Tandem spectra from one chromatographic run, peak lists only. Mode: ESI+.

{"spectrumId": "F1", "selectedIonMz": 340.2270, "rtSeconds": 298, "data": [[326.279, 126], [227.178, 204], [218.176, 148], [213.176, 464], [210.148, 728], [209.172, 337], [209.163, 389], [200.070, 173], [199.185, 230], [182.156, 999], [172.157, 125], [164.143, 132], [155.113, 269], [149.021, 116], [141.116, 318], [111.051, 167], [111.044, 135], [100.113, 670]]}

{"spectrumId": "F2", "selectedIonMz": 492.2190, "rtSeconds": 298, "data": [[392.234, 268], [389.159, 210], [371.306, 326], [302.142, 213], [283.184, 348], [278.994, 660], [265.111, 439], [263.974, 214], [246.970, 232], [234.005, 308], [233.962, 268], [220.961, 556], [220.949, 224], [207.066, 544], [149.026, 450], [133.096, 243], [133.086, 999], [89.059, 576]]}

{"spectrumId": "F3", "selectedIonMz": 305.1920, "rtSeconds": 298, "data": [[247.055, 20], [224.150, 99], [223.158, 166], [223.145, 895], [206.135, 36], [205.137, 254], [205.078, 20], [141.067, 289], [124.056, 24], [124.040, 31], [123.057, 999], [112.110, 21], [95.062, 73], [81.043, 40]]}

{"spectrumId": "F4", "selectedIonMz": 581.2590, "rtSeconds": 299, "data": [[564.249, 177], [546.267, 242], [523.295, 255], [523.270, 635], [520.247, 199], [439.188, 342], [434.211, 567], [433.207, 999], [429.029, 316], [398.686, 359], [397.317, 186], [395.245, 199], [254.191, 260], [207.064, 203], [160.084, 195], [141.006, 242], [100.119, 251]]}

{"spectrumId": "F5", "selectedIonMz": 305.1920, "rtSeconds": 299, "data": [[224.152, 29], [224.140, 65], [223.144, 999], [217.133, 26], [206.143, 85], [205.134, 315], [188.122, 29], [177.139, 32], [164.150, 27], [157.133, 48], [157.123, 41], [141.066, 464], [124.054, 29], [124.039, 49], [123.055, 959], [121.102, 39], [95.061, 39], [81.047, 65]]}

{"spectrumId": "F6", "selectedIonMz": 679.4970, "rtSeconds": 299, "data": [[662.505, 436], [661.501, 999], [656.376, 161], [574.820, 163], [568.249, 94], [552.439, 103], [531.265, 131], [489.686, 138], [481.100, 94], [471.671, 154], [452.053, 154], [419.047, 180], [379.958, 179], [191.122, 90], [134.093, 117], [133.091, 276], [133.084, 121], [103.042, 129]]}

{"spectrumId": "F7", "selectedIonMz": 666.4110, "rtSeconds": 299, "data": [[666.414, 78], [650.407, 71], [649.413, 143], [498.237, 44], [367.234, 95], [353.221, 105], [323.210, 61], [235.160, 41], [233.149, 43], [221.136, 47], [177.114, 361], [175.097, 63], [134.088, 43], [133.086, 999], [131.072, 74], [103.076, 41], [89.063, 235], [87.044, 53]]}

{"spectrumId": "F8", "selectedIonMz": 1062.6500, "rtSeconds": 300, "data": [[1047.636, 68], [1046.609, 804], [1045.605, 999], [1045.527, 49], [1023.803, 48], [807.451, 43], [764.388, 37], [763.424, 36], [463.264, 71], [375.202, 79], [329.180, 39], [289.183, 39], [289.166, 44], [287.153, 53], [221.139, 42], [177.115, 43], [137.063, 35], [133.086, 117]]}

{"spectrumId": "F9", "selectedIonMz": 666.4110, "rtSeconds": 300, "data": [[666.417, 114], [649.401, 143], [455.284, 46], [367.242, 63], [327.192, 56], [323.198, 39], [309.191, 31], [279.179, 32], [265.164, 35], [221.143, 106], [210.097, 32], [177.113, 405], [175.098, 74], [151.096, 35], [133.088, 999], [131.068, 33], [89.061, 469], [87.045, 59]]}

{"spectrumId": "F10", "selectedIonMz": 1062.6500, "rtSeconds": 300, "data": [[1047.630, 55], [1046.619, 429], [1046.584, 355], [1045.599, 999], [1021.102, 38], [952.461, 34], [926.739, 32], [898.810, 50], [860.634, 32], [857.179, 50], [807.473, 32], [787.432, 37], [357.181, 38], [333.192, 40], [288.154, 40], [221.134, 40], [133.082, 115], [131.074, 36]]}

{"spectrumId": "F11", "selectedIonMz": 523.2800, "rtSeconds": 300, "data": [[523.286, 999], [507.780, 49], [506.422, 67], [505.215, 61], [469.115, 140], [447.258, 46], [447.033, 55], [423.306, 52], [335.096, 51], [331.175, 51], [301.085, 50], [265.107, 127], [207.067, 60], [137.055, 50], [133.086, 293], [127.033, 55], [89.061, 267], [87.045, 52]]}

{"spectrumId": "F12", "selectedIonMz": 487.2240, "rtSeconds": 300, "data": [[470.239, 62], [469.241, 179], [462.249, 106], [447.094, 71], [429.201, 194], [429.149, 124], [366.659, 71], [324.713, 68], [313.130, 61], [302.186, 70], [273.096, 999], [261.134, 69], [215.056, 107], [207.066, 219], [207.060, 96], [175.052, 60], [166.127, 62], [149.022, 136]]}

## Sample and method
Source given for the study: cover crops
Preparation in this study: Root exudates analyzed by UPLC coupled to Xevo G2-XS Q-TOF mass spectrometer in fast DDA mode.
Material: root exudate
Title: CoverCrop RootExudates LCMS/MS DDA
